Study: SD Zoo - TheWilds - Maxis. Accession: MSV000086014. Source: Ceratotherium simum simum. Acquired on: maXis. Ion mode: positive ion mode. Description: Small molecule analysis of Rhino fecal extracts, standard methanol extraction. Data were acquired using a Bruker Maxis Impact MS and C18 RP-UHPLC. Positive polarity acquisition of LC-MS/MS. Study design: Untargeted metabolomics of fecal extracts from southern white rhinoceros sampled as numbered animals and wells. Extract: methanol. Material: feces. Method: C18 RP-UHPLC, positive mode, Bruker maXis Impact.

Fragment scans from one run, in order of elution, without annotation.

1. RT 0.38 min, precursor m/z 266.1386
strong (>20%) at m/z 136.0617; 137.0464; 150.0552; 166.0857; 200.1292; 266.1387.
medium (5-20%) at m/z 83.0487; 122.0593; 135.0691; 148.0760; 152.0565; 167.0903; 182.1177.
weak (<5%) at m/z 94.0657; 98.0977; 101.0606; 118.0648; 128.1095; 130.0627; 135.0300; 228.1243; 264.1062.

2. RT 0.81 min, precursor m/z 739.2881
strong (>20%) at m/z 622.0304.
medium (5-20%) at m/z 105.0710; 122.0960; 288.1210; 372.0133; 464.5360; 623.0275; 644.0012.

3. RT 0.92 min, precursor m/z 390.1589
strong (>20%) at m/z 372.1462; 390.1590.
medium (5-20%) at m/z 112.0745; 221.0341; 344.1505; 373.1484; 374.1489.
weak (<5%) at m/z 144.1018.

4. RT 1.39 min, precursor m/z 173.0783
strong (>20%) at m/z 128.0500; 146.0597.
medium (5-20%) at m/z 84.9597; 92.9003; 120.0563; 129.0478; 131.0020; 150.0159; 156.9624.

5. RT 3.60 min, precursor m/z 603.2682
strong (>20%) at m/z 245.0704; 263.0808; 415.1640.
medium (5-20%) at m/z 227.0593; 281.0894; 416.1659; 433.1731.
weak (<5%) at m/z 123.0414; 228.0649; 246.0746; 247.0721; 249.0626; 263.0374; 264.0810; 265.0792; 282.0894; 339.1123; 373.0624; 373.0991; 402.1897; 415.0954; 418.1734.

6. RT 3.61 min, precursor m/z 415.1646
strong (>20%) at m/z 209.0493; 227.0599; 245.0698; 263.0802; 387.0714.
medium (5-20%) at m/z 181.0833; 189.1260; 201.0609; 210.0527; 223.0930; 246.0752; 247.0739; 264.0817; 281.0888; 311.0992; 325.0763; 329.0831; 343.0846; 369.0652; 375.0808; 413.2177; 413.2552.

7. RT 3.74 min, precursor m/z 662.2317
strong (>20%) at m/z 267.1026; 295.0969; 296.1003.
medium (5-20%) at m/z 313.1075.
weak (<5%) at m/z 225.0902; 249.0915; 253.0864; 268.1049; 277.0872; 285.1127; 297.1022; 314.1113.

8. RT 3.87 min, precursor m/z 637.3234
strong (>20%) at m/z 343.1657; 344.1733; 345.1770; 469.2572; 637.3219.
medium (5-20%) at m/z 287.1377; 305.1521; 470.2647; 512.2412.
weak (<5%) at m/z 271.1472; 288.1416; 289.1487; 307.1514; 329.1465; 344.0984; 346.1758; 468.2117; 468.2502; 471.2591; 489.1224; 513.2459; 533.1152.

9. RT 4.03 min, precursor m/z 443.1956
strong (>20%) at m/z 241.0752; 259.0846; 277.0970; 315.1367.
medium (5-20%) at m/z 223.0654; 242.0799; 260.0867; 278.0984; 295.1064; 302.1980; 316.1411; 443.1973.
weak (<5%) at m/z 105.0706; 137.0566; 167.0196; 183.0600; 203.0565; 233.1174; 237.1049; 241.1410; 252.1109; 297.1292.

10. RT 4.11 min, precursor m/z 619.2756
strong (>20%) at m/z 393.9729; 455.9881; 475.9943; 477.9907; 540.0073; 558.0163.
medium (5-20%) at m/z 289.9435; 291.9396; 331.9539; 351.9617; 413.9778; 415.9721; 457.9822; 541.0062.
weak (<5%) at m/z 125.9934; 269.9367; 290.9284; 333.9505; 371.9705; 373.9668; 411.9819; 478.9837.

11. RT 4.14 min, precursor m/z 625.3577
strong (>20%) at m/z 622.0288; 623.0316.
medium (5-20%) at m/z 468.2482; 540.0056; 593.3330.
weak (<5%) at m/z 301.1541; 331.9554; 344.1750; 393.9702; 413.9772; 415.9744; 455.9879; 469.2546; 475.9990; 477.9904; 478.9921; 541.0078; 558.0172; 559.0184; 594.3359.

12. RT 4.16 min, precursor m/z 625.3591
strong (>20%) at m/z 622.0289; 623.0326.
medium (5-20%) at m/z 477.9900; 540.0068.
weak (<5%) at m/z 331.9574; 344.1727; 351.9592; 393.9711; 413.9756; 415.9707; 455.9876; 468.2475; 469.2531; 475.9942; 541.0071; 558.0185; 559.0192; 593.3337; 594.3364.

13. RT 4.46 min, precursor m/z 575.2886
strong (>20%) at m/z 140.0707; 148.0757; 287.1385; 288.1420; 289.1539; 392.1983; 434.2080; 435.2143.
medium (5-20%) at m/z 122.0617; 149.0785; 161.0578; 197.0783; 223.0672; 241.1711; 271.1436; 290.1591; 291.1701; 327.1483; 436.2200; 541.2656; 572.4334; 573.2756.

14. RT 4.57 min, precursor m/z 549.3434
strong (>20%) at m/z 299.1759; 300.1837; 301.1861; 549.3431.
medium (5-20%) at m/z 424.2603; 425.2680.
weak (<5%) at m/z 126.0935; 227.1523; 257.1639; 285.1595; 302.1857; 426.2704; 427.2791; 440.1047; 547.3235.

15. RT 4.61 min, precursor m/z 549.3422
strong (>20%) at m/z 299.1756; 300.1836; 301.1901; 426.2752; 549.3434.
medium (5-20%) at m/z 137.0619; 399.0533; 424.2594; 425.2600; 427.2781; 547.2801; 547.3787.
weak (<5%) at m/z 97.0649; 127.0727; 166.0842; 193.0825; 300.1322; 321.1663.

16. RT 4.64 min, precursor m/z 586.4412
strong (>20%) at m/z 508.4137; 526.4233; 586.4418.
medium (5-20%) at m/z 142.1229; 143.1269; 195.1025; 244.2353; 255.1857; 270.2214; 466.2330; 509.4157; 558.0173.
weak (<5%) at m/z 123.0440; 156.0864; 169.0862; 181.0822; 239.0213; 287.1339; 305.1379; 337.1621; 400.1205; 567.2610.

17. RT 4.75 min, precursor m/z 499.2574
strong (>20%) at m/z 269.1063; 287.1175; 305.1273.
medium (5-20%) at m/z 251.0932; 288.1188; 306.1320; 323.1401.
weak (<5%) at m/z 123.0420; 177.0898; 197.0800; 209.0781; 231.0896; 235.1321; 237.1104; 239.0910; 257.1031; 267.1216; 270.1106; 289.1252; 295.1531; 324.1371; 386.2681.

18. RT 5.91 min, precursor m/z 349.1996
strong (>20%) at m/z 349.1987.
medium (5-20%) at m/z 95.0890; 123.0826; 139.0090; 211.2100.
weak (<5%) at m/z 93.0635.

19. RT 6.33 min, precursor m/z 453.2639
strong (>20%) at m/z 313.2733; 314.2753; 397.2007.
medium (5-20%) at m/z 95.0889; 98.9837; 121.0641; 123.0407; 155.0109; 157.0194; 173.0210; 173.1312; 175.1505; 189.1665; 205.0381; 209.0812; 211.0930; 233.1592; 235.1270; 282.2518; 282.2773; 398.1957; 451.2778.

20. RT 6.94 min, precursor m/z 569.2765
strong (>20%) at m/z 569.2723.
medium (5-20%) at m/z 123.0390; 165.0451; 193.0855; 195.1013; 223.0952; 237.1104; 251.1297; 311.1487; 479.2456; 526.2238; 566.2421; 567.2559.
weak (<5%) at m/z 181.0871; 523.2762; 567.3162.

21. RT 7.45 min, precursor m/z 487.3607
strong (>20%) at m/z 487.3611.
medium (5-20%) at m/z 133.1029.
weak (<5%) at m/z 121.0626; 123.0399; 137.0576; 149.0938; 179.1056; 197.0768; 209.0761; 238.1123.

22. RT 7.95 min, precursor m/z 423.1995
strong (>20%) at m/z 123.0423; 123.0802; 137.0580; 165.0520; 165.1230; 171.1372; 177.0885; 179.0681; 179.1058; 193.0826; 209.0762; 235.1284; 237.1099; 251.1258; 253.1039; 265.1364; 277.1455; 293.1322; 295.1542; 363.1836; 365.1589; 421.2135.

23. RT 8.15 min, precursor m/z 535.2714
strong (>20%) at m/z 535.2726.
weak (<5%) at m/z 123.0415; 137.0561; 175.0326; 181.0839; 193.0833; 197.0784; 223.0947; 237.1084; 251.1320; 253.1415; 269.1371; 293.1372; 295.1570; 323.1389; 463.2984; 464.2918; 476.1999; 476.2552; 477.2545; 507.2759; 508.2778.

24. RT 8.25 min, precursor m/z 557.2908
strong (>20%) at m/z 123.0404; 137.0582; 181.0861; 183.0623; 193.1201; 195.0990; 197.0763; 209.0792; 221.1184; 223.0911; 237.1101; 253.0993; 255.1249; 265.1069; 269.1377; 279.1175; 283.1158; 296.1560; 311.1425; 329.1547; 355.0712; 373.1031.

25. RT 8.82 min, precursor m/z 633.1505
strong (>20%) at m/z 633.1507.
medium (5-20%) at m/z 123.0421; 137.0589; 181.0815; 223.0946; 237.1106; 271.1195; 295.1488; 309.1679; 329.1554; 357.0736.
weak (<5%) at m/z 163.0691; 179.0675; 183.0605; 197.0787; 209.0766; 209.1173; 223.0626; 255.1185; 300.0620; 327.1838; 631.3207.

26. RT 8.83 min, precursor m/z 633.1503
strong (>20%) at m/z 633.1482.
medium (5-20%) at m/z 123.0422; 223.0915; 295.1497; 313.1606; 329.1596.
weak (<5%) at m/z 137.0591; 181.0818; 183.0625; 191.0709; 195.0944; 197.0767; 207.1024; 209.0798; 226.9507; 237.1127; 254.1401; 271.1129; 279.1570; 325.1652; 357.0713; 631.2836.

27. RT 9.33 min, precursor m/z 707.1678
strong (>20%) at m/z 707.1683.
medium (5-20%) at m/z 123.0408.
weak (<5%) at m/z 137.0590; 153.0503; 179.0672; 195.0976; 197.0793; 223.0943; 237.1108; 253.1026; 255.1162; 267.1178; 293.1357; 329.1559; 343.1732; 351.1801; 356.0707; 357.0596; 369.1877; 385.1818; 401.1834; 705.3879.

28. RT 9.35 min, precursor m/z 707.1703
strong (>20%) at m/z 707.1699.
medium (5-20%) at m/z 123.0418; 137.0568; 237.1108; 329.1591.
weak (<5%) at m/z 181.0817; 183.0602; 193.0830; 195.0987; 197.0792; 209.0765; 251.1332; 255.1214; 293.1376; 295.1537; 311.1447; 325.1629; 349.1969; 361.2463; 385.1829; 705.3318; 705.3914.

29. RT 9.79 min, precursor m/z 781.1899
strong (>20%) at m/z 781.1879.
medium (5-20%) at m/z 123.0431; 137.0570; 193.0874; 195.1004; 197.0788; 237.1093; 409.2217.
weak (<5%) at m/z 125.0206; 226.9509; 235.0952; 235.1307; 253.1033; 255.1226; 295.1479; 355.0681; 357.0659; 381.1839; 385.1749; 395.1743; 411.2010; 425.2129.

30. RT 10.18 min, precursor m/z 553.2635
strong (>20%) at m/z 123.0423; 137.0569; 179.0680; 181.0841; 193.0841; 195.0992; 209.0792; 237.1113; 251.1237; 267.1194; 295.1498; 351.1761; 550.6311; 551.2735; 551.3514; 551.6302.
medium (5-20%) at m/z 158.9635; 177.0871; 197.0803; 293.1338; 307.1558; 311.1503.

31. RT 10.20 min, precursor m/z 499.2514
strong (>20%) at m/z 121.0638; 123.0418; 137.0572; 163.0748; 179.0670; 179.1055; 181.0840; 193.0812; 195.0994; 209.0777; 223.0951; 226.9507; 235.1310; 237.1099; 251.1272; 255.1210; 295.1516; 309.1729; 311.1429; 369.1860; 497.2716; 499.2518.

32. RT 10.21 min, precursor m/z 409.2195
strong (>20%) at m/z 123.0420; 179.0668; 179.1041; 193.0849; 195.1004; 223.0951; 235.1319; 237.1092; 251.1280; 277.1402; 407.2047; 407.2403; 409.2181.
medium (5-20%) at m/z 121.0619; 181.0845; 209.0790; 221.1142; 239.0879; 293.1364; 295.1544; 349.1667; 351.1786.

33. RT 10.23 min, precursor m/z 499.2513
strong (>20%) at m/z 123.0414; 137.0568; 179.0684; 181.0838; 193.0845; 195.0990; 197.0776; 223.0955; 235.1315; 237.1100; 251.1234; 253.1055; 255.1203; 295.1506; 309.1683; 311.1469; 499.2509.
medium (5-20%) at m/z 177.0899; 179.1040; 207.0962; 253.1405; 325.1619.

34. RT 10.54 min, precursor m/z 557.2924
strong (>20%) at m/z 123.0413; 137.0569; 179.0674; 179.1020; 181.0826; 193.0828; 195.0999; 197.0786; 209.0787; 223.0943; 226.9514; 235.1292; 237.1078; 239.1250; 251.1247; 255.1225; 295.1506; 309.1663; 311.1465; 353.1908; 555.2756; 557.2894.

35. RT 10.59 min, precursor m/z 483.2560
strong (>20%) at m/z 121.0638; 123.0423; 137.0564; 179.0685; 179.1034; 181.0823; 193.0823; 195.0997; 209.0792; 209.1151; 237.1099; 251.1257; 295.1522; 481.2738; 483.2589.
medium (5-20%) at m/z 223.0930; 253.1066; 277.1405; 293.1358; 309.1684; 351.1760; 481.2429.

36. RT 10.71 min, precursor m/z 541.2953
strong (>20%) at m/z 123.0414; 163.0715; 179.0691; 181.0835; 193.0821; 195.1002; 197.0802; 209.0795; 223.0942; 235.1305; 237.1100; 251.1284; 255.1209; 267.1230; 293.1388; 295.1509; 351.1781; 353.1911; 409.2177; 539.2847; 541.2931.
medium (5-20%) at m/z 137.0558.

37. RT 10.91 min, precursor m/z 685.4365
strong (>20%) at m/z 685.4363.
medium (5-20%) at m/z 123.0423.
weak (<5%) at m/z 137.0593; 179.0665; 181.0847; 195.1003; 197.0790; 209.0780; 223.0952; 226.9530; 237.1098; 253.1370; 255.1221; 295.1519; 309.1663; 323.1489; 329.1574; 341.1563; 367.1807; 369.1881; 381.1870; 385.1815.

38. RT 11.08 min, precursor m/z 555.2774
strong (>20%) at m/z 121.0628; 123.0416; 137.0580; 158.9630; 179.0677; 181.0827; 193.0831; 195.0995; 197.0779; 209.0809; 211.0954; 223.0946; 226.9509; 235.1303; 237.1089; 251.1256; 255.1209; 295.1502; 311.1471; 351.1755; 553.2961; 555.2766.

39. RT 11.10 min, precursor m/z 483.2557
strong (>20%) at m/z 123.0415; 137.0571; 179.0677; 179.1039; 181.0832; 193.0852; 195.0996; 197.0779; 209.0810; 221.1156; 223.0922; 235.1307; 237.1102; 251.1239; 293.1345; 295.1501; 309.1660; 353.1937; 481.2390; 481.2725; 483.2518.
medium (5-20%) at m/z 209.1146.

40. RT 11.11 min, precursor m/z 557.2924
strong (>20%) at m/z 123.0417; 137.0579; 158.9648; 181.0829; 193.0855; 195.0999; 197.0805; 209.0767; 216.9230; 223.0942; 226.9495; 237.1096; 239.1285; 251.1237; 253.1050; 255.1208; 267.1224; 295.1510; 311.1449; 555.2734; 555.3138; 557.2894.

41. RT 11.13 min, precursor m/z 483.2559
strong (>20%) at m/z 123.0424; 137.0572; 177.0890; 179.0692; 179.1047; 181.0835; 183.0611; 193.0833; 195.0987; 197.0795; 209.0771; 223.0962; 235.1312; 237.1113; 255.1200; 295.1523; 351.1808; 353.1950; 481.2482; 481.2800; 483.2563.
medium (5-20%) at m/z 309.1681.

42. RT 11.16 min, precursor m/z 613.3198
strong (>20%) at m/z 123.0424; 137.0567; 158.9637; 181.0841; 193.0838; 195.0997; 197.0785; 209.0804; 216.9253; 226.9502; 237.1099; 251.1259; 253.1428; 255.1185; 295.1502; 309.1649; 311.1463; 313.1595; 323.1480; 325.1617; 341.1554; 613.3182.

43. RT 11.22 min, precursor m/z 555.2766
strong (>20%) at m/z 90.9761; 123.0401; 137.0561; 158.9653; 179.0684; 179.1035; 181.0840; 193.0844; 195.1006; 197.0778; 209.0801; 221.1146; 226.9508; 237.1102; 239.1254; 251.1269; 255.1178; 269.1372; 293.1366; 295.1521; 311.1472; 553.2652.

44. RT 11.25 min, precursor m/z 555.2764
strong (>20%) at m/z 123.0422; 137.0573; 177.0900; 179.0690; 181.0836; 193.0843; 195.0992; 197.0787; 209.0784; 221.1166; 223.0953; 226.9521; 235.1316; 237.1094; 251.1247; 253.1034; 255.1196; 267.1208; 295.1521; 309.1658; 311.1480; 553.2980.

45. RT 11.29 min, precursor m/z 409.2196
strong (>20%) at m/z 123.0417; 137.0573; 179.0686; 179.1055; 181.0843; 193.0835; 195.0978; 209.0779; 223.0933; 237.1107; 277.1415; 291.1554; 295.1499; 351.1754; 407.2421; 409.2190.
medium (5-20%) at m/z 177.0882; 235.1284; 238.1160; 349.1588; 349.1976; 407.2045.

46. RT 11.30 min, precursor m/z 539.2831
strong (>20%) at m/z 123.0410; 181.0823; 237.1097; 281.2946; 282.2805; 283.2839; 299.3072.
medium (5-20%) at m/z 137.0586; 177.0887; 179.0683; 193.0838; 195.0984; 209.0788; 221.1156; 223.0923; 235.1305; 251.1304; 265.1057; 295.1530; 353.1950; 537.2525; 539.2894.

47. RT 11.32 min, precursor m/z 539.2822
strong (>20%) at m/z 123.0423; 181.0831; 195.0992; 237.1103; 281.2948; 282.2811; 295.1513; 299.3075.
medium (5-20%) at m/z 137.0592; 179.0685; 193.0834; 197.0777; 200.9519; 209.0798; 235.1272; 251.1263; 277.1431; 283.2811; 293.1348; 309.1335; 537.2661; 537.3126.

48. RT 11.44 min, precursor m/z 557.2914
strong (>20%) at m/z 123.0415; 137.0586; 139.0719; 158.9641; 181.0846; 193.0828; 195.0992; 197.0789; 209.0777; 211.0954; 223.0957; 226.9482; 235.1302; 237.1091; 251.1251; 255.1171; 267.1197; 295.1515; 311.1480; 329.1564; 351.1782; 555.2766.

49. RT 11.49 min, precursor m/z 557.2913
strong (>20%) at m/z 123.0423; 137.0567; 179.0677; 181.0830; 183.0637; 193.0831; 195.0979; 197.0778; 209.0806; 226.9498; 235.1310; 237.1096; 251.1256; 253.1041; 255.1187; 283.1152; 295.1510; 309.1688; 311.1459; 313.1623; 555.3065; 557.2942.

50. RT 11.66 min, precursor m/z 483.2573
strong (>20%) at m/z 123.0424; 137.0566; 179.0686; 179.1066; 181.0836; 193.0838; 195.1009; 197.0781; 209.0790; 221.1145; 223.0963; 235.1293; 237.1120; 238.1148; 251.1237; 253.1418; 293.1723; 295.1522; 353.1914; 481.2396; 483.2555.
medium (5-20%) at m/z 121.0640.

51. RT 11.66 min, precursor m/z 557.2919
strong (>20%) at m/z 123.0418; 137.0577; 158.9642; 177.0885; 179.0700; 181.0833; 195.0985; 197.0775; 211.0956; 223.0931; 235.1309; 237.1107; 251.1254; 253.1056; 255.1225; 267.1169; 295.1148; 295.1515; 309.1668; 311.1455; 555.2812; 557.2938.

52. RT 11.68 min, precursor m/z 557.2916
strong (>20%) at m/z 123.0412; 137.0580; 177.0903; 179.0690; 181.0840; 193.0839; 195.0984; 197.0787; 209.0808; 223.0952; 226.9494; 235.1323; 237.1099; 239.1277; 251.1272; 253.1054; 255.1187; 295.1532; 309.1686; 311.1478; 555.2794; 557.2899.

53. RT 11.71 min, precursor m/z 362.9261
strong (>20%) at m/z 90.9771; 158.9637; 226.9508.
medium (5-20%) at m/z 123.0424; 137.0570; 179.0713; 179.1009; 193.0830; 207.0984; 209.0809; 235.0919; 237.1090; 295.1173; 295.1481; 305.1315; 305.1768; 305.2075; 307.1534; 309.1685; 361.1435; 361.1971; 361.2301.

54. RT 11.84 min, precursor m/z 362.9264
strong (>20%) at m/z 90.9771; 123.0424; 158.9653; 226.9541; 295.1167.
medium (5-20%) at m/z 132.9872; 156.9868; 161.0202; 179.0666; 179.1052; 191.0659; 193.0836; 235.0953; 237.1094; 251.1244; 277.1438; 295.1553; 305.1353; 347.1778; 361.1562; 361.2365; 361.2750.

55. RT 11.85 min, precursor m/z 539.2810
strong (>20%) at m/z 121.0621; 123.0418; 137.0579; 179.0692; 181.0854; 193.0849; 195.0997; 209.0803; 221.1163; 223.0938; 235.1319; 237.1111; 239.1252; 251.1244; 267.1207; 282.2829; 293.1346; 295.1509; 351.1777; 537.2616; 537.3011; 539.2771.

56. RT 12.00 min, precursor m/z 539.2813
strong (>20%) at m/z 123.0417; 137.0585; 179.0674; 179.1050; 181.0822; 193.0841; 195.0980; 200.9527; 209.0778; 223.0934; 235.1316; 237.1089; 239.1273; 251.1264; 267.1194; 282.2818; 293.1378; 295.1525; 351.1781; 353.1931; 537.2734; 539.2792.
